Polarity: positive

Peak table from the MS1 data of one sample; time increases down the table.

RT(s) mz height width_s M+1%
849 309.089 2.6e1 5 -
849 634.360 1.5e1 4 -
852 743.437 1.5e1 7 -
853 691.357 1.9e1 4 -
853 271.077 6.2e1 4 -
853 813.323 5.8e1 8 -
853 693.401 4.8e1 8 -
853 707.355 2.5e1 3 -
853 867.246 1.8e1 5 -
854 385.172 5.8e1 8 54
854 273.069 2.9e1 3 -
854 142.992 2.1e1 10 -
854 165.991 1.4e1 8 -
855 649.348 3.9e1 5 -
855 382.219 1.7e1 4 -
855 650.369 2.9e1 4 -
855 457.203 2.7e1 4 -
856 243.881 3.1e1 5 -
856 466.400 1.6e1 4 -
856 729.432 4.9e1 6 -
856 352.305 4.7e1 3 -
856 113.017 3.7e1 10 -
857 767.328 3.8e1 5 -
857 115.970 2.4e1 2 -
857 311.249 6.4e1 3 -
857 245.219 5.6e1 4 -
857 551.389 1.6e1 3 -
858 381.224 2.6e1 6 -
858 291.184 2.5e1 3 -
858 604.546 1.9e1 4 -
858 383.239 7.7e1 5 -
858 573.362 6.9e1 4 -
858 317.196 6.3e1 7 -
858 574.358 4.7e1 4 -
858 655.356 4.6e1 4 -
858 585.391 4.3e1 3 -
858 631.353 2.6e1 4 -
858 409.239 2.5e1 4 -
858 312.238 2.1e1 5 -
858 318.204 1.7e1 3 -
859 597.347 6.0e1 3 -
859 598.364 5.0e1 5 -
859 181.122 2.8e1 4 -
859 110.023 1.7e1 9 -
859 538.484 1.7e1 5 -
859 504.425 1.4e1 6 -
860 113.017 3.3e1 2 -
860 245.870 1.8e1 15 -
861 965.459 4.8e1 2 -
861 270.588 2.5e1 4 -
861 679.370 1.7e1 3 -
862 988.439 1.5e1 3 -
862 269.078 1.6e1 6 -
862 524.477 1.5e1 5 -
863 140.999 3.9e1 6 -
863 449.237 3.6e1 4 -
863 113.020 2.7e1 3 -
863 564.505 1.4e1 8 -
863 144.980 1.4e1 4 -
863 112.523 3.3e1 5 -
863 145.958 3.0e1 8 -
863 271.589 2.3e1 6 -
864 115.968 2.5e1 6 -
864 571.425 1.6e1 5 -
864 443.316 1.5e1 4 -
864 331.264 1.3e1 3 -
864 639.092 2.9e1 6 -
864 284.899 1.8e1 3 -
864 506.433 1.3e1 4 -
865 483.241 6.7e1 7 -
865 143.962 6.5e1 14 -
865 947.436 2.8e1 5 -
865 636.604 1.4e1 8 -
865 511.194 3.6e1 5 -
865 685.076 2.8e1 5 -
865 602.520 1.6e1 2 -
865 158.964 1.5e1 6 -
866 685.064 2.3e1 7 -
866 313.253 2.0e1 4 -
866 1019.362 1.6e1 5 -
866 312.249 5.4e1 6 -
866 617.363 3.1e1 6 -
866 291.102 1.9e1 11 -
866 468.420 1.8e1 7 -
866 503.186 1.8e1 4 -
866 110.022 1.4e1 6 -
867 1021.378 5.7e1 6 -
867 1022.354 2.7e1 4 -
867 640.078 1.6e1 4 -
867 948.451 1.4e1 6 -
867 270.592 4.6e1 7 -
867 617.373 4.4e1 7 -
867 615.365 3.3e1 7 -
867 1023.369 3.0e1 8 -
867 564.494 1.3e1 3 -
868 966.458 4.7e1 7 -
868 537.157 4.1e1 4 -
868 578.156 3.8e1 11 -
868 599.362 3.3e1 6 -
868 527.197 2.3e1 6 -
868 562.497 1.8e1 5 -
868 1009.398 1.4e1 5 -
868 467.234 5.5e1 9 -
868 753.381 2.0e1 3 -
868 142.990 1.6e1 13 -
869 312.247 7.2e1 11 -
869 391.195 1.3e1 3 -
869 613.176 1.3e1 3 -
869 271.083 7.8e1 13 -
869 270.582 4.7e1 5 -
869 511.198 3.5e1 7 -
869 988.452 3.3e1 8 -
869 369.157 2.2e1 4 -
869 705.393 1.7e1 3 -
869 538.155 1.7e1 5 -
870 502.189 3.7e1 18 -
870 507.226 3.5e1 9 -
870 758.466 3.1e1 4 -
870 592.529 1.5e1 4 -
870 590.517 1.5e1 4 -
871 540.159 7.8e1 11 -
871 536.162 2.8e1 5 -
871 245.870 2.0e1 7 -
871 165.991 1.7e1 6 -
871 100.015 1.7e1 14 -
871 1021.371 6.8e1 6 -
871 272.082 2.0e1 6 -
871 606.539 1.8e1 6 -
871 548.467 1.8e1 3 -
871 539.649 1.7e1 9 -
871 522.465 1.4e1 3 -
872 705.400 2.9e1 6 -
872 186.981 2.7e1 5 -
872 284.908 1.7e1 4 -
872 733.389 1.7e1 6 59
872 568.091 1.4e1 5 -
872 758.446 5.1e1 6 54
872 186.977 2.7e1 9 -
872 101.074 2.5e1 4 -
872 617.364 2.3e1 4 -
872 607.130 1.6e1 6 -
873 1021.354 4.9e1 11 -
873 947.430 3.2e1 4 -
873 723.400 3.6e1 6 -
873 1019.340 1.8e1 10 -
873 513.180 1.6e1 6 -
873 518.431 1.4e1 5 -
873 1024.389 1.3e1 7 -
874 639.083 4.4e1 9 -
874 141.984 4.0e1 8 -
874 679.361 3.2e1 9 -
874 110.020 1.4e1 4 -
874 568.533 1.4e1 5 -
874 101.511 1.4e1 3 -
874 987.430 6.5e1 19 -
874 270.591 3.7e1 11 -
874 417.226 1.9e1 4 -
874 638.378 1.4e1 4 -
875 511.688 2.1e1 10 -
875 618.371 1.4e1 5 -
875 608.566 1.9e1 4 -
875 580.161 1.8e1 3 -
875 291.096 1.6e1 5 -
877 967.461 3.8e1 7 -
877 291.597 3.0e1 13 -
877 648.601 1.7e1 8 -
877 482.443 1.4e1 3 -
877 182.961 3.6e1 5 -
877 578.147 3.2e1 7 -
877 1009.397 2.1e1 5 -
878 540.153 7.3e1 11 -
878 527.200 2.9e1 8 -
878 503.182 1.5e1 5 -
878 352.302 4.4e1 3 -
878 511.195 2.7e1 8 -
879 1023.366 3.9e1 14 -
879 947.427 2.0e1 7 -
879 312.253 4.1e1 7 -
879 705.323 3.5e1 4 -
880 738.327 6.8e1 3 -
880 724.308 6.0e1 3 -
880 601.388 2.9e1 6 -
880 540.522 1.9e1 9 -
880 554.514 1.6e1 5 -
880 497.282 6.9e1 5 -
880 616.364 6.0e1 14 -
880 600.371 5.1e1 4 -
880 691.385 4.1e1 3 -
880 388.118 4.0e1 3 -
880 618.374 3.4e1 4 -
880 141.989 3.0e1 5 -
880 968.476 1.9e1 5 -
881 625.274 4.5e1 3 48
881 498.277 2.8e1 6 -
881 537.150 2.6e1 4 -
881 636.597 2.2e1 8 -
881 624.271 4.4e1 6 64
881 269.165 3.4e1 5 -
881 674.382 2.5e1 5 -
881 755.440 1.6e1 6 -
882 449.232 6.9e1 12 -
882 615.361 5.8e1 11 -
882 547.363 4.6e1 7 -
882 625.282 4.3e1 6 -
882 665.314 2.8e1 8 -
882 431.201 2.5e1 3 -
882 337.257 2.1e1 10 -
882 706.331 1.9e1 5 -
882 484.454 1.5e1 4 -
882 536.458 1.5e1 4 -
882 540.504 1.4e1 5 -
882 599.366 6.4e1 6 -
882 508.456 2.6e1 7 -
882 649.364 2.1e1 5 -
882 512.180 2.0e1 6 -
882 454.390 1.6e1 4 -
883 302.966 5.2e1 14 -
883 433.203 3.0e1 4 -
883 633.364 3.0e1 9 -
883 142.988 2.4e1 6 -
883 592.535 2.2e1 7 -
883 989.435 2.9e1 9 -
883 705.333 2.1e1 4 -
883 809.316 2.1e1 5 -
883 656.358 1.5e1 3 -
883 770.426 1.4e1 10 -
884 467.243 7.7e1 18 -
884 141.983 4.1e1 7 -
884 562.495 1.9e1 9 -
884 1022.361 1.6e1 3 -
884 682.108 1.3e1 6 -
884 537.159 3.0e1 4 -
884 618.555 1.5e1 4 -
884 545.143 1.4e1 6 -
885 641.070 2.3e1 6 -
885 241.877 1.5e1 7 -
885 497.274 4.7e1 6 -
885 743.380 4.3e1 5 61
885 542.169 3.2e1 5 -
885 270.591 2.2e1 4 -
885 532.442 1.9e1 3 -
886 548.472 2.5e1 4 -
886 482.434 2.3e1 4 -
886 531.356 2.1e1 5 -
886 522.453 2.0e1 4 -
886 546.474 1.6e1 5 -
886 594.547 2.7e1 4 -
886 433.212 2.2e1 3 -
886 588.517 1.8e1 7 -
886 101.513 1.7e1 13 -
886 624.777 1.3e1 3 -
886 609.131 1.3e1 4 -
887 182.965 2.9e1 3 -
887 291.600 2.2e1 13 -
887 689.083 1.5e1 3 -
887 270.089 5.7e1 9 -
887 691.394 5.3e1 6 -
887 485.257 5.2e1 11 -
887 508.458 3.2e1 3 -
887 534.463 2.3e1 9 -
888 354.320 6.8e1 4 -
888 578.517 2.5e1 4 -
888 582.185 1.7e1 4 -
888 636.586 1.7e1 7 -
888 754.428 1.4e1 2 -
888 687.081 2.2e1 8 -
888 144.980 1.4e1 5 -
889 520.456 2.9e1 5 -
889 454.201 1.5e1 3 -
889 606.556 3.1e1 5 -
889 608.565 1.8e1 3 -
889 630.548 1.4e1 4 -
890 542.160 3.7e1 8 -
890 639.080 2.1e1 5 -
890 648.580 1.9e1 4 -
890 302.963 5.5e1 6 -
890 540.159 3.6e1 4 -
890 271.086 2.7e1 6 -
890 494.435 2.1e1 10 -
890 1023.360 1.9e1 4 -
891 352.158 7.7e1 3 -
891 550.488 2.5e1 3 -
891 568.531 2.1e1 4 -
891 529.214 2.0e1 4 -
891 354.154 3.6e1 5 -
891 634.566 2.3e1 5 -
891 482.429 2.1e1 3 -
891 622.586 2.1e1 5 -
892 540.147 2.2e1 6 -
892 624.592 1.9e1 9 -
892 497.450 1.6e1 7 -
892 991.429 1.6e1 5 -
892 767.400 3.2e1 4 -
892 304.961 2.2e1 4 -
892 546.461 2.1e1 7 -
892 649.376 1.7e1 4 -
892 114.016 1.6e1 4 -
892 623.579 1.5e1 5 -
893 141.986 6.4e1 9 -
893 186.977 3.8e1 16 -
893 223.979 3.0e1 6 -
893 496.449 2.6e1 6 -
893 634.373 1.5e1 5 -
894 617.374 4.5e1 4 -
894 508.453 3.6e1 6 -
894 644.578 1.9e1 4 -
894 492.418 1.7e1 7 -
894 969.485 1.7e1 6 -
895 100.017 3.2e1 10 -
895 608.562 2.9e1 4 -
895 524.482 2.7e1 3 -
895 580.152 2.3e1 6 -
895 660.582 2.0e1 8 -
895 113.968 1.6e1 7 -
895 631.555 1.5e1 8 -
895 688.076 1.3e1 5 -
895 140.999 6.1e1 3 -
895 101.510 1.8e1 5 -
895 544.161 1.8e1 5 -
896 576.498 2.4e1 7 -
896 588.493 1.9e1 4 -
896 601.368 1.6e1 6 -
896 538.492 3.1e1 4 -
896 518.430 1.8e1 4 -
897 142.991 3.2e1 14 -
897 165.992 3.0e1 9 -
897 529.220 2.3e1 4 -
897 138.979 2.0e1 7 -
897 313.894 1.9e1 8 -
897 509.440 1.8e1 7 -
897 541.520 1.8e1 10 -
897 518.438 1.5e1 5 -
897 566.524 3.4e1 4 -
897 634.575 3.0e1 8 -
897 550.486 2.8e1 4 -
897 672.585 2.4e1 4 -
897 506.439 2.4e1 5 -
897 101.013 2.3e1 6 -
897 682.090 2.3e1 5 -
897 338.311 1.9e1 7 -
897 551.488 1.8e1 3 -
897 658.574 1.6e1 4 -
898 115.966 3.8e1 3 -
898 615.359 3.1e1 2 -
898 560.474 2.7e1 4 -
898 991.432 1.6e1 3 -
898 453.759 1.6e1 4 -
898 622.581 4.7e1 3 -
898 117.963 2.0e1 9 -
898 545.150 1.8e1 6 -
898 582.528 1.7e1 5 -
898 413.243 1.7e1 4 -
898 656.560 1.6e1 4 -
899 113.018 7.0e1 12 -
899 302.962 4.8e1 8 -
899 642.424 2.4e1 7 -
899 664.604 1.7e1 4 -
899 678.627 1.5e1 10 -
899 647.376 2.4e1 5 -
899 600.501 2.0e1 5 -
899 535.474 1.8e1 2 -
899 715.150 1.5e1 2 -
900 282.266 6.0e1 5 -
900 829.435 5.9e1 6 -
900 616.371 3.9e1 5 -
900 606.552 3.2e1 3 -
900 639.352 3.1e1 4 -
900 592.540 3.1e1 3 -
900 632.556 2.7e1 5 -
900 644.554 1.8e1 4 -
900 263.232 3.7e1 5 -
900 552.508 3.4e1 11 -
900 512.481 2.6e1 3 -
900 577.511 2.6e1 5 -
900 311.243 2.5e1 3 -
900 582.551 2.5e1 7 -
900 341.136 2.3e1 3 -
900 595.557 2.2e1 6 -
900 571.431 2.2e1 8 -
900 355.324 1.9e1 4 -
900 549.483 1.7e1 6 -
901 599.376 5.7e1 12 -
901 550.494 3.6e1 5 -
901 618.557 3.1e1 4 -
901 824.479 1.6e1 6 -
901 336.307 5.5e1 4 -
901 520.463 2.8e1 4 -
901 244.873 2.5e1 3 -
901 554.525 2.5e1 7 -
901 579.527 1.6e1 5 -
901 158.977 1.5e1 3 -
902 314.265 5.4e1 3 -
902 554.397 3.3e1 4 -
902 520.451 3.2e1 11 -
902 767.408 2.4e1 5 -
902 537.477 2.2e1 11 -
902 674.595 1.9e1 7 -
902 110.022 3.8e1 16 -
902 529.211 3.2e1 4 -
902 594.538 2.8e1 5 -
